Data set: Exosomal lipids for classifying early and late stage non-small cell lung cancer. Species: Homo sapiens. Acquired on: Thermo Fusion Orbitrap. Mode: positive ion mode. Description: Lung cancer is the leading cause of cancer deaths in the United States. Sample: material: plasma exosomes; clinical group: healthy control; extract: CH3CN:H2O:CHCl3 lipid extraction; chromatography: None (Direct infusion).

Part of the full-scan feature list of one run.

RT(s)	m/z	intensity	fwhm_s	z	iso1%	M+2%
270	277.180	4.4e5	172	-	-	-
270	299.185	4.3e5	27	-	-	-
270	430.265	3.8e5	129	-	-	-
270	241.143	3.7e5	32	-	-	-
270	331.224	3.7e5	32	-	-	-
270	237.148	3.6e5	32	-	-	-
270	459.280	3.5e5	75	-	-	-
270	518.317	3.5e5	113	-	-	-
270	474.291	3.4e5	113	-	-	-
270	269.175	3.3e5	32	-	-	-
270	294.206	3.1e5	167	-	-	-
270	253.143	3.1e5	32	-	-	-
270	901.805	3.1e5	221	-	-	-
270	209.154	3.0e5	194	-	-	-
270	417.369	2.9e5	48	-	-	-
270	280.263	2.8e5	22	-	-	-
270	267.159	2.7e5	32	-	-	-
270	285.170	2.7e5	32	-	-	-
270	237.185	2.7e5	108	-	-	-
270	313.201	2.7e5	27	-	-	-
270	514.322	2.6e5	134	-	-	-
270	260.258	2.6e5	188	-	-	-
270	191.107	2.5e5	32	-	-	-
270	195.138	2.5e5	129	-	-	-
270	333.204	2.5e5	124	-	-	-
270	369.384	2.4e5	118	-	-	-
270	446.260	2.3e5	167	-	-	-
270	606.370	2.3e5	129	-	-	-
270	269.138	2.3e5	32	-	-	-
270	225.149	2.2e5	32	-	-	-
270	223.169	2.2e5	32	-	-	-
270	258.243	2.2e5	194	-	-	-
270	311.222	2.2e5	22	-	-	-
270	275.162	2.1e5	167	-	-	-
270	367.196	2.1e5	151	-	-	-
270	558.312	2.1e5	75	-	-	-
270	203.107	2.0e5	27	-	-	-
270	354.337	1.9e5	48	-	-	-
270	352.321	1.9e5	194	-	-	-
270	670.510	1.8e5	221	-	-	-
270	299.162	1.8e5	32	-	-	-
275	202.078	7.7e6	231	1	17	-
275	529.462	5.2e6	27	1	34	5
275	578.514	1.8e6	27	1	41	-
275	282.279	1.3e6	32	-	-	-
275	473.399	1.1e6	27	1	28	-
275	564.499	8.7e5	27	-	-	-
275	569.454	7.1e5	22	-	-	-
275	239.128	6.9e5	32	-	-	-
275	583.470	6.8e5	27	-	-	-
275	271.154	5.7e5	27	-	-	-
275	606.546	5.3e5	27	-	-	-
275	207.174	5.1e5	32	-	-	-
275	251.164	5.1e5	27	-	-	-
275	277.216	4.7e5	32	-	-	-
275	291.195	4.3e5	27	-	-	-
275	505.425	4.0e5	27	-	-	-
275	533.457	3.3e5	27	-	-	-
275	295.190	3.3e5	22	-	-	-
275	267.195	3.0e5	32	-	-	-
275	281.175	2.9e5	27	-	-	-
275	602.338	2.6e5	102	-	-	-
281	203.086	8.1e5	231	-	-	-
292	190.065	1.2e3	41	-	-	-
292	1203.532	4.9e2	41	-	-	-
292	202.108	4.2e2	41	-	-	-
292	342.246	3.8e2	29	-	-	-
292	202.047	3.4e2	41	-	-	-
298	202.078	7.6e5	18	1	0	-
298	201.070	2.9e3	47	1	14	-
298	342.272	5.0e2	35	-	-	-
298	201.640	4.9e2	41	-	-	-
298	342.244	3.9e2	29	-	-	-
298	455.690	2.6e2	35	-	-	-
304	218.073	8.4e2	41	-	-	-
304	1203.499	5.7e2	41	-	-	-
304	216.076	5.3e2	41	-	-	-
304	1203.512	4.9e2	35	-	-	-
304	770.165	4.0e2	29	-	-	-
309	202.081	1.6e3	41	-	-	-
309	192.093	1.2e3	41	-	-	-
309	950.815	5.0e2	23	-	-	-
309	187.368	2.1e2	23	-	-	-
315	203.085	7.3e4	23	-	-	-
315	202.080	2.8e3	47	-	-	-
315	216.081	9.5e2	41	-	-	-
315	342.274	6.9e2	35	-	-	-
315	205.088	6.5e2	41	-	-	-
315	770.112	3.4e2	35	-	-	-
321	202.079	4.7e3	23	-	-	-
321	202.075	1.9e3	41	-	-	-
321	202.081	1.3e3	41	-	-	-
321	200.062	1.2e3	18	-	-	-
321	342.279	1.2e3	23	-	-	-
321	202.081	1.1e3	29	-	-	-
321	1203.315	9.2e2	23	-	-	-
321	342.277	6.8e2	35	-	-	-
321	455.695	5.2e2	35	-	-	-
321	950.760	4.4e2	35	-	-	-
321	950.780	3.9e2	35	-	-	-
339	590.426	2.1e6	44	1	31	-
339	634.453	2.0e6	38	1	33	-
339	546.400	1.9e6	22	1	30	-
339	353.136	1.8e6	22	1	18	-
339	502.374	1.6e6	22	1	28	-
339	458.348	1.2e6	22	1	25	-
339	419.316	5.2e5	81	1	23	-
339	384.217	4.7e5	22	-	-	-
339	427.378	4.5e5	22	-	-	-
339	594.494	4.3e5	22	-	-	-
339	414.321	4.1e5	44	-	-	-
339	402.228	3.7e5	22	-	-	-
339	550.468	3.3e5	22	-	-	-
339	638.520	3.3e5	33	-	-	-
339	444.405	3.0e5	22	-	-	-
339	682.546	2.3e5	38	-	-	-
339	665.272	2.0e5	38	-	-	-
344	678.479	1.7e6	38	1	34	-
344	722.505	1.3e6	44	1	37	-
344	766.531	9.3e5	22	1	37	-
344	810.557	5.0e5	54	1	41	-
344	371.146	3.9e5	38	-	-	-
344	854.584	2.3e5	60	-	-	-
344	389.113	1.7e5	22	-	-	-
344	683.283	1.6e5	54	-	-	-
344	458.322	1.3e5	27	-	-	-
344	512.416	1.1e5	38	-	-	-
344	221.181	1.1e5	70	-	-	-
344	482.530	1.1e5	22	-	-	-
344	441.298	1.0e5	33	-	-	-
344	524.577	8.3e4	22	-	-	-
350	647.459	9.2e4	113	-	-	-
355	761.588	8.3e5	27	-	-	-
355	503.324	5.5e5	27	-	-	-
355	808.584	4.1e5	27	-	-	-
355	389.257	1.8e5	22	-	-	-
355	488.872	1.0e5	27	-	-	-
355	795.609	8.6e4	70	-	-	-
360	810.601	8.6e5	38	-	-	-
360	551.381	1.4e5	167	-	-	-
360	770.605	1.1e5	76	-	-	-
360	725.557	8.6e4	32	-	-	-
360	372.220	8.0e4	32	-	-	-
366	344.228	9.6e5	43	-	-	-
366	610.328	1.4e5	59	-	-	-
366	719.649	1.1e5	113	-	-	-
371	163.112	1.6e5	59	-	-	-
371	270.978	1.5e5	178	-	-	-
371	436.870	1.1e5	75	-	-	-
371	318.217	8.8e4	48	-	-	-
371	353.266	7.4e4	27	-	-	-
377	556.860	1.5e5	124	-	-	-
377	757.557	1.2e5	140	-	-	-
377	696.577	9.3e4	124	-	-	-
377	420.885	7.9e4	48	-	-	-
377	298.274	7.4e4	48	-	-	-
382	876.801	3.0e5	86	-	-	-
382	902.817	2.6e5	161	-	-	-
382	606.546	1.9e5	145	-	-	-
382	301.205	1.6e5	54	-	-	-
382	318.218	1.4e5	91	-	-	-
382	388.342	1.2e5	118	-	-	-
382	788.672	1.1e5	188	-	-	-
382	698.499	9.7e4	108	-	-	-
382	474.402	9.7e4	70	-	-	-
382	433.331	9.3e4	70	-	-	-
382	446.120	9.2e4	81	-	-	-
382	565.502	8.4e4	38	-	-	-
387	503.325	6.5e5	43	-	-	-
387	808.584	4.7e5	43	-	-	-
387	625.299	1.3e5	102	-	-	-
387	391.230	1.1e5	43	-	-	-
387	301.329	1.0e5	54	-	-	-
387	526.361	1.0e5	91	-	-	-
387	227.164	1.0e5	97	-	-	-
387	204.089	9.5e4	65	-	-	-
387	357.716	9.0e4	81	-	-	-
393	850.542	9.1e4	59	-	-	-
403	583.470	2.5e5	237	-	-	-
414	474.940	9.6e4	81	-	-	-
420	808.584	4.4e5	22	-	-	-
425	389.257	3.3e5	65	-	-	-
425	586.438	1.2e5	145	-	-	-
425	610.328	1.1e5	43	-	-	-
425	848.770	1.1e5	113	-	-	-
425	402.212	1.1e5	183	-	-	-
425	283.282	1.1e5	129	-	-	-
425	250.178	1.0e5	172	-	-	-
425	586.378	1.0e5	161	-	-	-
425	640.833	1.0e5	151	-	-	-
425	905.757	1.0e5	140	-	-	-
425	674.672	9.8e4	38	-	-	-
425	834.754	9.8e4	65	-	-	-
425	698.541	8.6e4	59	-	-	-
425	266.173	8.5e4	86	-	-	-
430	316.212	1.2e7	140	-	-	-
430	344.228	1.5e6	86	-	-	-
430	578.514	5.2e5	226	-	-	-
430	876.801	3.6e5	65	-	-	-
430	789.620	2.1e5	129	-	-	-
430	203.107	1.4e5	253	-	-	-
430	434.780	1.4e5	215	-	-	-
430	291.195	1.3e5	140	-	-	-
430	376.298	1.2e5	108	-	-	-
430	599.397	1.2e5	91	-	-	-
430	302.269	1.2e5	91	-	-	-
430	669.629	1.1e5	129	-	-	-
430	330.210	1.1e5	91	-	-	-
430	228.232	1.1e5	70	-	-	-
430	703.654	1.1e5	91	-	-	-
430	391.230	9.7e4	27	-	-	-
430	353.266	9.6e4	32	-	-	-
430	692.480	9.5e4	151	-	-	-
430	584.452	9.4e4	59	-	-	-
430	284.258	9.4e4	75	-	-	-
430	792.590	9.0e4	43	-	-	-
430	209.190	8.7e4	43	-	-	-
436	761.588	8.4e5	86	-	-	-
436	503.325	6.4e5	38	-	-	-
436	521.343	1.3e5	129	-	-	-
436	446.254	1.3e5	172	-	-	-
436	463.801	1.2e5	161	-	-	-
436	417.369	1.2e5	108	-	-	-
436	505.425	1.1e5	91	-	-	-
436	244.227	1.1e5	81	-	-	-
436	229.272	1.0e5	48	-	-	-
436	238.144	9.9e4	48	-	-	-
436	312.326	9.5e4	151	-	-	-
436	257.247	8.2e4	151	-	-	-
441	173.449	3.4e5	43	-	-	-
452	838.838	1.1e5	86	-	-	-
452	1049.776	9.7e4	70	-	-	-
457	474.940	9.3e4	48	-	-	-
463	932.726	1.2e6	22	1	53	-
463	736.543	3.5e5	22	-	-	-
463	948.721	2.0e5	118	-	-	-
463	469.327	1.1e5	97	-	-	-
463	538.431	1.0e5	59	-	-	-
463	369.199	8.7e4	27	-	-	-
463	670.510	8.3e4	43	-	-	-
468	770.851	1.2e5	167	-	-	-
473	761.588	8.4e5	32	-	-	-
473	573.440	1.2e5	75	-	-	-
473	647.574	1.1e5	161	-	-	-
473	280.097	1.0e5	145	-	-	-
473	850.542	9.4e4	75	-	-	-
479	808.584	4.4e5	38	-	-	-
479	347.226	1.2e5	48	-	-	-
479	553.390	9.6e4	102	-	-	-
479	209.190	9.0e4	48	-	-	-
479	812.672	8.4e4	32	-	-	-
484	446.120	1.3e5	48	-	-	-
484	699.603	8.7e4	32	-	-	-
490	436.870	1.0e5	75	-	-	-
490	881.757	7.4e4	38	-	-	-
511	344.228	2.0e6	54	-	-	-
511	703.654	9.3e4	43	-	-	-
511	792.590	8.8e4	32	-	-	-
516	808.584	4.2e5	43	-	-	-
516	286.201	9.2e4	86	-	-	-
522	437.186	1.2e5	199	-	-	-
527	344.228	8.1e6	16	1	14	-
527	300.202	4.2e6	27	1	11	-
527	389.258	1.8e6	22	-	-	-
527	283.175	1.2e6	22	-	-	-
527	528.411	9.3e5	97	-	-	-
527	440.358	8.4e5	48	-	-	-
527	932.726	5.4e5	22	-	-	-
527	736.543	4.8e5	22	-	-	-
527	282.191	3.9e5	22	-	-	-
527	485.388	2.8e5	27	-	-	-
527	342.212	1.8e5	43	-	-	-
527	301.329	1.2e5	124	-	-	-
527	312.326	1.2e5	81	-	-	-
527	478.312	1.1e5	38	-	-	-
527	240.152	1.1e5	86	-	-	-
533	750.559	1.2e6	102	1	46	-
533	765.578	1.1e6	102	-	-	-
533	761.588	9.1e5	70	-	-	-
533	503.325	8.5e5	102	-	-	-
533	779.593	4.3e5	91	-	-	-
533	876.801	3.8e5	97	-	-	-
533	789.619	2.0e5	91	-	-	-
533	610.328	1.7e5	86	-	-	-
533	318.219	1.6e5	140	-	-	-
533	564.429	1.6e5	221	-	-	-
533	285.170	1.4e5	161	-	-	-
533	587.318	1.3e5	188	-	-	-
533	244.227	1.3e5	27	-	-	-
533	275.162	1.2e5	161	-	-	-
533	488.301	1.2e5	221	-	-	-
533	284.258	1.1e5	102	-	-	-
533	719.649	1.1e5	48	-	-	-
533	593.598	1.1e5	48	-	-	-
538	333.204	1.1e5	113	-	-	-
538	566.570	8.6e4	48	-	-	-
549	551.381	1.2e5	43	-	-	-
554	764.574	2.2e6	102	-	-	-
554	503.325	8.8e5	48	-	-	-
554	778.590	7.5e5	102	-	-	-
554	902.817	2.9e5	65	-	-	-
554	337.235	2.8e5	102	-	-	-
554	354.337	2.6e5	16	-	-	-
554	1094.684	1.7e5	210	-	-	-
554	743.433	1.6e5	226	-	-	-
554	752.565	1.5e5	59	-	-	-
554	221.170	1.4e5	215	-	-	-
554	703.654	1.3e5	43	-	-	-
554	318.217	1.2e5	161	-	-	-
554	696.577	1.1e5	22	-	-	-
559	269.138	1.3e5	124	-	-	-
565	167.070	4.4e5	27	-	-	-
576	371.228	3.1e6	22	1	16	-
576	327.201	2.9e6	22	1	17	-
576	608.385	2.1e6	22	1	25	-
576	389.257	1.4e6	43	-	-	-
576	415.254	1.3e6	22	-	-	-
576	652.412	1.2e6	22	-	-	-
576	696.438	6.2e5	22	-	-	-
576	736.543	4.6e5	22	-	-	-
576	459.280	4.1e5	27	-	-	-
576	736.433	3.9e5	32	-	-	-
576	740.464	2.6e5	48	-	-	-
576	582.458	2.4e5	97	-	-	-
576	558.312	1.7e5	43	-	-	-
576	441.362	1.6e5	59	-	-	-
576	421.259	1.4e5	38	-	-	-
576	390.249	1.0e5	231	-	-	-
581	361.241	1.4e5	247	-	-	-
581	526.361	1.3e5	32	-	-	-
592	586.438	9.3e4	27	-	-	-
